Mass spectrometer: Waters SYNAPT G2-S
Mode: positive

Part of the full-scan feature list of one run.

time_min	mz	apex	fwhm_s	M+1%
1.13	401.111	1.0e3	15	-
1.13	861.044	6.5e2	23	-
1.19	191.142	8.3e2	47	-
1.19	291.229	7.4e2	27	-
1.19	451.172	7.2e2	23	-
1.19	383.238	7.2e2	27	-
1.19	220.936	6.0e2	25	-
1.19	196.002	5.0e2	11	-
1.19	432.279	4.9e2	19	-
1.22	611.346	9.9e2	70	-
1.22	597.081	8.9e2	43	-
1.22	195.119	5.7e2	31	-
1.25	531.959	1.1e3	68	-
1.25	393.298	7.8e2	26	-
1.25	170.928	5.9e2	45	-
1.25	83.086	5.0e2	32	-
1.29	252.129	6.2e2	23	-
1.29	502.642	4.4e2	21	-
1.32	181.122	6.2e2	41	-
1.32	391.284	6.0e2	32	-
1.32	524.474	5.5e2	29	-
1.38	274.170	1.2e3	19	-
1.38	125.071	8.1e2	26	-
1.38	639.002	7.4e2	28	-
1.38	251.164	4.5e2	23	-
1.38	133.087	4.3e2	19	-
1.41	183.095	7.3e2	26	-
1.41	130.008	6.5e2	59	-
1.41	595.319	6.3e2	38	-
1.41	297.241	5.4e2	17	-
1.41	552.508	5.0e2	15	-
1.44	480.311	5.9e2	19	-
1.44	668.619	4.8e2	25	-
1.48	458.275	7.5e2	23	-
1.48	473.611	7.4e2	19	-
1.48	77.039	6.5e2	11	-
1.51	433.526	8.6e2	27	-
1.51	243.116	7.8e2	21	-
1.51	719.520	7.6e2	43	-
1.51	282.905	7.3e2	51	-
1.51	221.153	6.0e2	19	-
1.51	372.345	5.8e2	25	-
1.51	132.004	5.7e2	28	-
1.56	579.323	8.8e2	15	-
1.56	114.966	7.1e2	17	-
1.56	190.934	6.4e2	31	-
1.56	331.209	6.4e2	59	-
1.60	125.082	9.5e2	34	-
1.60	365.205	8.7e2	43	-
1.60	319.256	5.8e2	15	-
1.60	245.079	5.2e2	23	-
1.63	480.305	5.6e2	19	-
1.63	326.216	5.3e2	38	-
1.63	147.117	4.2e2	21	-
1.67	218.155	8.7e2	9	-
1.67	663.985	7.9e2	36	-
1.70	733.533	8.1e2	17	-
1.70	271.152	6.5e2	32	-
1.75	114.103	1.8e3	19	-
1.75	148.087	1.1e3	59	-
1.75	195.123	1.0e3	72	-
1.75	113.108	1.0e3	25	-
1.75	211.113	5.4e2	17	-
1.75	220.935	4.8e2	11	-
